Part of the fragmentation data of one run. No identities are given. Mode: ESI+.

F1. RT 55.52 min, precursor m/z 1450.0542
**VS (over 60%)** 724.615; 725.585
**S (25 to 60%)** 726.588
**M (5 to 25%)** 361.341; 362.238; 364.279; 365.316; 583.696; 584.679; 690.672; 706.646; 723.930; 760.675; 946.858; 947.946; 948.909
**W (up to 5%)** 366.281; 485.228; 585.641; 707.586; 744.618; 745.693

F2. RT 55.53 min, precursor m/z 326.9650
**VS (over 60%)** 326.966
**W (up to 5%)** 98.984; 311.941

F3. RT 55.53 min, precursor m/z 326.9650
**VS (over 60%)** 251.087
**M (5 to 25%)** 266.976; 310.335

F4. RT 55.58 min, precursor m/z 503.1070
**VS (over 60%)** 149.045; 281.051; 299.062
**S (25 to 60%)** 147.066; 221.085; 326.966; 344.977; 415.037
**M (5 to 25%)** 167.056; 239.095; 341.018; 359.029
**W (up to 5%)** 399.005

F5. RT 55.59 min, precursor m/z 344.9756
**VS (over 60%)** 285.167; 328.871
**S (25 to 60%)** 261.077; 317.385
**M (5 to 25%)** 133.025; 159.033; 233.103; 300.248; 309.347; 326.396

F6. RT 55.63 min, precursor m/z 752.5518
**VS (over 60%)** 364.331; 365.325
**S (25 to 60%)** 366.320; 388.347; 389.366; 390.349; 391.356; 392.331; 734.663
**M (5 to 25%)** 361.300; 362.354; 363.410; 387.346; 693.628
**W (up to 5%)** 266.319; 267.337; 572.633; 611.738; 733.889

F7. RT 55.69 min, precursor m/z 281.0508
**VS (over 60%)** 263.177; 264.194
**S (25 to 60%)** 245.225; 246.250
**W (up to 5%)** 121.078; 123.025; 128.113; 135.050; 149.023; 165.167; 169.046; 170.172; 175.116; 177.165; 182.167; 198.181; 207.048; 210.195; 235.191; 265.326

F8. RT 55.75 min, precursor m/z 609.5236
**VS (over 60%)** 279.277
**S (25 to 60%)** 305.299; 591.590
**M (5 to 25%)** 135.057; 203.237; 213.100; 269.208; 285.258; 311.324; 355.115; 517.602; 535.630; 573.649
**W (up to 5%)** 145.072; 159.089; 171.104; 185.146; 199.167; 267.260; 277.270; 287.355; 369.406

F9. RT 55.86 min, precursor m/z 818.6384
**VS (over 60%)** 184.082; 760.717
**S (25 to 60%)** 633.742; 759.593
**M (5 to 25%)** 677.714; 758.671
**W (up to 5%)** 552.470; 607.666; 632.785; 720.651; 801.123

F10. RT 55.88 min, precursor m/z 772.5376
**VS (over 60%)** 184.074
**M (5 to 25%)** 120.966; 164.008; 185.077; 631.508; 729.484
**W (up to 5%)** 186.078; 463.222; 489.238; 609.526

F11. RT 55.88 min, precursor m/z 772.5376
**VS (over 60%)** 729.548
**S (25 to 60%)** 184.013
**M (5 to 25%)** 184.999; 631.559; 649.574
**W (up to 5%)** 386.254; 412.293; 507.356

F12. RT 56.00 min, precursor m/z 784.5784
**VS (over 60%)** 724.601
**S (25 to 60%)** 725.477
**M (5 to 25%)** 183.991; 600.569; 601.582; 723.810
**W (up to 5%)** 599.620

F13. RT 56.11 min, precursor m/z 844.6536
**VS (over 60%)** 785.591; 786.630
**S (25 to 60%)** 659.646
**M (5 to 25%)** 184.041; 703.683; 784.632
**W (up to 5%)** 555.044; 645.607; 657.758; 658.721; 661.664; 762.618; 826.700

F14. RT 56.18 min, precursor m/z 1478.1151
**VS (over 60%)** 718.637; 760.647
**M (5 to 25%)** 692.636; 732.692; 744.551; 774.705; 786.749; 943.727; 1419.094
**W (up to 5%)** 734.727; 761.682; 800.720; 901.894

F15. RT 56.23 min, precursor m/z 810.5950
**VS (over 60%)** 750.685
**S (25 to 60%)** 751.582
**M (5 to 25%)** 184.046; 626.683; 627.652; 749.903
**W (up to 5%)** 625.703

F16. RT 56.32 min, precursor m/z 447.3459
**VS (over 60%)** 141.029; 289.057
**S (25 to 60%)** 307.124
**M (5 to 25%)** 85.023; 99.017; 148.914
**W (up to 5%)** 82.996; 429.443; 431.064

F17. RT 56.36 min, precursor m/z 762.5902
**VS (over 60%)** 184.088
**M (5 to 25%)** 185.057; 186.026; 378.341; 385.326
**W (up to 5%)** 744.669

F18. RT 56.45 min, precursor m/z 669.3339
**VS (over 60%)** 295.231; 652.350
**S (25 to 60%)** 340.010
**M (5 to 25%)** 277.232; 650.945; 651.725

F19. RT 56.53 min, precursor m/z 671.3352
**VS (over 60%)** 295.257; 654.472
**S (25 to 60%)** 653.790
**M (5 to 25%)** 278.328; 296.326; 297.359; 340.137; 341.098; 342.095; 652.447
**W (up to 5%)** 181.092; 607.696; 651.299

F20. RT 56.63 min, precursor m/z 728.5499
**VS (over 60%)** 364.292; 365.295
**S (25 to 60%)** 363.290
**M (5 to 25%)** 267.288; 366.267
**W (up to 5%)** 93.070; 95.085; 109.101; 266.284; 337.274; 338.277; 339.283

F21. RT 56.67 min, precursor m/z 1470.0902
**VS (over 60%)** 603.543
**S (25 to 60%)** 726.569; 744.709
**M (5 to 25%)** 364.149; 708.581; 734.668; 736.584; 744.091; 748.714; 776.840; 821.714; 966.184; 967.020
**W (up to 5%)** 579.598; 583.376; 641.615; 737.524; 782.955; 1470.083

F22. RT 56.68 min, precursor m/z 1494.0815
**VS (over 60%)** 733.708; 734.627; 760.678
**S (25 to 60%)** 732.672; 761.789
**M (5 to 25%)** 746.762; 747.755; 748.765; 762.730; 774.738; 775.835; 787.780; 943.927; 944.874; 1435.249
**W (up to 5%)** 603.596; 745.804; 857.784; 916.907; 917.811; 945.731; 1434.284

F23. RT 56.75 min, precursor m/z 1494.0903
**VS (over 60%)** 734.715; 735.713; 761.653; 762.650
**S (25 to 60%)** 736.671; 748.669; 760.697
**M (5 to 25%)** 628.724; 732.592; 733.940; 750.872; 756.661; 759.875; 763.713; 764.672; 775.619; 776.725; 917.853; 945.012; 945.763; 1436.176; 1437.081

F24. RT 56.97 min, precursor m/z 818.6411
**VS (over 60%)** 633.690; 759.647
**S (25 to 60%)** 677.679
**M (5 to 25%)** 184.007; 635.632; 758.635; 760.783; 775.639
**W (up to 5%)** 619.703; 632.777; 676.910; 695.576; 800.818

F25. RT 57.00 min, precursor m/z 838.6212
**VS (over 60%)** 183.989; 653.622
**S (25 to 60%)** 184.982
**M (5 to 25%)** 186.008; 779.682
**W (up to 5%)** 652.834; 751.669; 756.617

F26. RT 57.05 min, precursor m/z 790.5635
**VS (over 60%)** 605.602
**S (25 to 60%)** 649.573; 747.529
**M (5 to 25%)** 183.947; 731.546
**W (up to 5%)** 184.996; 185.982; 667.567

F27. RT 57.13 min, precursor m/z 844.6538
**VS (over 60%)** 659.690
**M (5 to 25%)** 703.652; 785.627; 786.663
**W (up to 5%)** 184.057; 784.639; 826.892

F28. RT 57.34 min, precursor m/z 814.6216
**VS (over 60%)** 184.015
**S (25 to 60%)** 629.668
**M (5 to 25%)** 184.996; 755.606
**W (up to 5%)** 186.025; 207.942; 673.634; 754.609; 771.653

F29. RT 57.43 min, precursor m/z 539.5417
**VS (over 60%)** 282.287
**S (25 to 60%)** 281.291; 283.245; 300.278
**M (5 to 25%)** 284.207; 299.280; 301.274; 520.573; 521.575
**W (up to 5%)** 310.311

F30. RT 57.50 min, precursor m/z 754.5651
**VS (over 60%)** 364.323; 365.296
**S (25 to 60%)** 366.275; 390.356; 391.327; 736.636
**M (5 to 25%)** 389.356; 613.626; 695.535; 735.616
**W (up to 5%)** 266.285; 267.286; 711.630

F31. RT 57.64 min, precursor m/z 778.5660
**VS (over 60%)** 390.369; 392.365; 393.363
**S (25 to 60%)** 386.342; 394.346; 760.690
**M (5 to 25%)** 385.346; 387.348; 389.404; 759.663
**W (up to 5%)** 184.051; 185.054; 637.777

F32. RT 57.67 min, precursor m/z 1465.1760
**VS (over 60%)** 720.702; 721.662; 744.668
**S (25 to 60%)** 745.681
**M (5 to 25%)** 718.698; 719.754; 734.692; 735.683; 746.706; 747.768; 758.712; 759.669; 903.699; 927.734; 928.759; 1406.217
**W (up to 5%)** 904.774; 1405.169

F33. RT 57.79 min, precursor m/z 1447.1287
**VS (over 60%)** 746.711
**S (25 to 60%)** 744.680; 745.696
**M (5 to 25%)** 603.618; 604.648; 605.749
**W (up to 5%)** 702.853; 703.653; 704.677; 747.476; 967.015; 967.950; 968.983

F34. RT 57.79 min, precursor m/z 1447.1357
**VS (over 60%)** 744.657; 745.734
**S (25 to 60%)** 603.622; 604.670
**M (5 to 25%)** 702.514; 703.701; 743.735; 967.858
**W (up to 5%)** 364.289; 684.710; 742.454; 771.805; 885.090; 966.762

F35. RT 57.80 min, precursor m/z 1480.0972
**VS (over 60%)** 720.689; 760.705
**M (5 to 25%)** 718.608; 719.818; 733.719; 734.655; 746.693; 759.673; 761.829; 774.736; 943.556; 1421.203
**W (up to 5%)** 721.738; 732.714; 745.984; 747.598; 748.695; 762.735; 777.615; 884.830; 903.816; 917.730

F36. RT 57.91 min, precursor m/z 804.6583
**VS (over 60%)** 605.600
**S (25 to 60%)** 419.319; 746.639
**M (5 to 25%)** 385.319; 386.260; 387.310; 418.355; 420.342; 619.543; 635.530; 663.657; 745.594; 786.633
**W (up to 5%)** 183.987

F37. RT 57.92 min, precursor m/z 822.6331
**VS (over 60%)** 183.943
**M (5 to 25%)** 184.941; 763.550
**W (up to 5%)** 185.942; 639.695

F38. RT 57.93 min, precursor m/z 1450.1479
**VS (over 60%)** 746.688; 747.642; 748.601
**M (5 to 25%)** 364.272; 605.700; 704.692; 705.823; 706.672; 724.662; 732.694; 744.673; 749.299; 927.905; 1165.726
**W (up to 5%)** 702.696; 703.658; 718.443; 721.774; 745.740; 930.299; 968.784; 969.990

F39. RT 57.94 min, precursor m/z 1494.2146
**VS (over 60%)** 746.751; 747.716
**S (25 to 60%)** 748.703
**M (5 to 25%)** 760.733; 761.754; 930.792
**W (up to 5%)** 745.824; 762.777; 929.810; 931.800; 1434.305; 1435.294

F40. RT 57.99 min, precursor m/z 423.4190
**VS (over 60%)** 369.435
**M (5 to 25%)** 349.406
**W (up to 5%)** 331.405; 333.403; 351.406

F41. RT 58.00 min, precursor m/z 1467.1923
**VS (over 60%)** 720.610; 721.657; 746.646; 747.682
**M (5 to 25%)** 734.635; 735.665; 760.696; 761.694; 903.667; 904.681; 929.745; 930.784; 1408.214
**W (up to 5%)** 718.686; 722.673; 748.634; 1407.135

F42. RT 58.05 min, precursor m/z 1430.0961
**VS (over 60%)** 728.615; 729.746
**S (25 to 60%)** 339.310; 390.305; 702.590; 703.597; 950.838; 951.895
**M (5 to 25%)** 340.386; 364.340; 365.278; 391.385; 462.403; 561.660; 562.646; 587.680; 588.693; 710.720
**W (up to 5%)** 392.273; 684.733; 711.697; 980.045

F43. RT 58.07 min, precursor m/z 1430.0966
**VS (over 60%)** 728.561
**S (25 to 60%)** 390.255; 702.526; 950.775
**M (5 to 25%)** 339.259; 364.208; 561.561; 587.561
**W (up to 5%)** 462.287; 684.576; 710.603

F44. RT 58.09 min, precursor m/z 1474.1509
**VS (over 60%)** 772.621
**S (25 to 60%)** 746.667; 994.927
**M (5 to 25%)** 704.659; 730.669; 744.659; 768.915; 849.544; 875.750; 1359.967
**W (up to 5%)** 550.003; 627.359; 629.970; 631.782; 688.396; 695.659; 769.794; 868.426; 889.864; 1192.097; 1441.966

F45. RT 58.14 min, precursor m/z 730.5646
**VS (over 60%)** 390.306; 391.297; 392.274
**S (25 to 60%)** 712.609
**M (5 to 25%)** 339.281; 340.287; 341.317
**W (up to 5%)** 589.582; 711.618

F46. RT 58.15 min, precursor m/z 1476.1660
**VS (over 60%)** 732.733; 744.741; 746.755
**S (25 to 60%)** 706.760; 773.781
**M (5 to 25%)** 643.608; 704.620; 719.102; 730.768; 731.606; 733.348; 746.040; 747.604; 758.311; 758.937; 760.735; 774.648; 855.803; 867.802; 871.767; 915.966; 927.847

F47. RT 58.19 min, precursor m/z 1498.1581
**VS (over 60%)** 796.764; 1498.167
**S (25 to 60%)** 746.632; 748.892; 749.888
**M (5 to 25%)** 571.514; 720.802; 747.946; 750.778; 752.004; 763.832; 769.046; 876.495; 931.868; 934.964; 1018.886; 1123.913; 1138.901
**W (up to 5%)** 629.906; 932.751; 974.808; 996.726

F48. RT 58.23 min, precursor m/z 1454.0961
**VS (over 60%)** 752.588
**S (25 to 60%)** 392.332; 702.607
**M (5 to 25%)** 361.303; 364.246; 561.593; 611.640; 952.886; 974.860
**W (up to 5%)** 339.278; 484.396; 734.711; 750.561

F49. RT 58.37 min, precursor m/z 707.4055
**VS (over 60%)** 351.350
**S (25 to 60%)** 322.016; 333.314; 690.314
**M (5 to 25%)** 183.984; 441.330; 561.546; 565.634; 566.613; 583.548; 587.674; 609.610; 689.118
**W (up to 5%)** 185.053; 237.278; 351.965; 564.669

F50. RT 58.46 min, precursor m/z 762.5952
**VS (over 60%)** 184.033
**M (5 to 25%)** 184.982
**W (up to 5%)** 294.337; 295.361

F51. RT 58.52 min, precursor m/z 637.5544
**VS (over 60%)** 307.270
**S (25 to 60%)** 619.607
**M (5 to 25%)** 311.288; 581.323
**W (up to 5%)** 173.131; 187.140; 199.150; 213.169; 225.135; 227.076; 289.335; 295.333; 305.328; 331.274; 333.398; 563.553; 601.662; 620.538

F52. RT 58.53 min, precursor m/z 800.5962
**VS (over 60%)** 184.073
**M (5 to 25%)** 120.966; 164.008; 307.300; 489.238; 659.538; 757.515
**W (up to 5%)** 125.000; 145.998; 185.077; 186.078; 445.270; 637.556; 677.549

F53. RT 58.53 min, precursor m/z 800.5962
**VS (over 60%)** 757.571
**M (5 to 25%)** 184.002; 414.302; 659.647; 677.638
**W (up to 5%)** 489.256; 507.317

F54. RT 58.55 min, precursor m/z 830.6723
**VS (over 60%)** 183.952; 645.637; 771.565
**S (25 to 60%)** 631.668; 689.759; 830.679
**M (5 to 25%)** 384.221; 446.406; 708.461; 768.740; 772.690; 812.837
**W (up to 5%)** 184.993; 386.315; 444.504; 445.355; 504.583; 646.650; 647.643; 769.484; 794.820; 813.758

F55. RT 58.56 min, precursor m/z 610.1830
**VS (over 60%)** 355.070
**S (25 to 60%)** 221.085
**M (5 to 25%)** 149.045; 239.095; 266.999; 281.051; 285.010; 299.062; 400.985; 415.037
**W (up to 5%)** 147.066; 225.043; 326.966; 344.977; 418.996; 489.056

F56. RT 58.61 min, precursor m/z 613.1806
**VS (over 60%)** 356.071; 357.068; 358.068
**S (25 to 60%)** 149.045; 221.085; 222.085; 223.081; 285.010; 286.010; 287.007; 355.070
**M (5 to 25%)** 266.999; 267.999; 268.996; 281.051; 282.051; 283.048; 299.062; 300.062; 301.059; 402.983; 403.983

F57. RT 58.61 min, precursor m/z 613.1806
**VS (over 60%)** 356.126; 357.110; 358.098
**S (25 to 60%)** 355.134
**M (5 to 25%)** 373.144; 580.190; 596.203
**W (up to 5%)** 221.064; 222.082; 223.066; 281.094; 282.071; 283.049; 284.081; 371.145; 372.121; 374.141; 579.159; 594.637; 595.391

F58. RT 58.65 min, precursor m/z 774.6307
**VS (over 60%)** 184.005
**S (25 to 60%)** 731.591
**M (5 to 25%)** 185.016; 186.012; 633.590
**W (up to 5%)** 414.275; 651.657; 774.639

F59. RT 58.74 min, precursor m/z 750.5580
**VS (over 60%)** 184.073; 707.499
**S (25 to 60%)** 164.008; 185.077; 186.078
**M (5 to 25%)** 120.966; 187.081; 307.299; 387.289; 439.223; 587.542; 609.514
**W (up to 5%)** 145.997; 289.292; 359.258; 361.276; 551.320

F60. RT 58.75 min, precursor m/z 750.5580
**VS (over 60%)** 707.597
**S (25 to 60%)** 184.012
**M (5 to 25%)** 185.020; 186.009; 364.387; 387.340; 390.309; 414.391; 609.652; 663.599
**W (up to 5%)** 392.405; 412.373; 457.347; 587.738; 607.700; 627.734; 732.662

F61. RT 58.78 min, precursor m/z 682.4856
**VS (over 60%)** 665.571
**S (25 to 60%)** 664.720
**M (5 to 25%)** 233.163; 262.228; 266.262; 281.123; 343.250; 369.398; 502.588; 537.650; 559.609; 584.651; 652.354
**W (up to 5%)** 271.156; 284.335; 311.300; 354.141; 418.396; 463.342; 552.762; 640.255; 647.473

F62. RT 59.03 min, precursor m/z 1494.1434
**VS (over 60%)** 746.603; 747.650
**S (25 to 60%)** 605.713; 606.598; 748.619
**M (5 to 25%)** 607.721; 696.193; 706.664; 720.867; 734.879; 760.807; 761.791; 762.788; 772.778; 773.771; 774.724; 788.872; 930.743; 1348.045; 1435.290
**W (up to 5%)** 735.716; 929.968

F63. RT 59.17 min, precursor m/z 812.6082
**VS (over 60%)** 146.982; 184.074; 628.536; 752.528
**S (25 to 60%)** 606.554; 629.539; 753.532
**M (5 to 25%)** 147.985; 185.077; 207.998; 605.551; 607.558; 627.532; 751.523; 812.609
**W (up to 5%)** 468.256

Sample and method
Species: Homo sapiens
MS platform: LTQ Orbitrap Velos
Sample: material: Calu-3 2B4 cells; treatment: MERS-CoV delta16 mutant infection; method: lipidomics, positive mode; time: 18 hours
Study: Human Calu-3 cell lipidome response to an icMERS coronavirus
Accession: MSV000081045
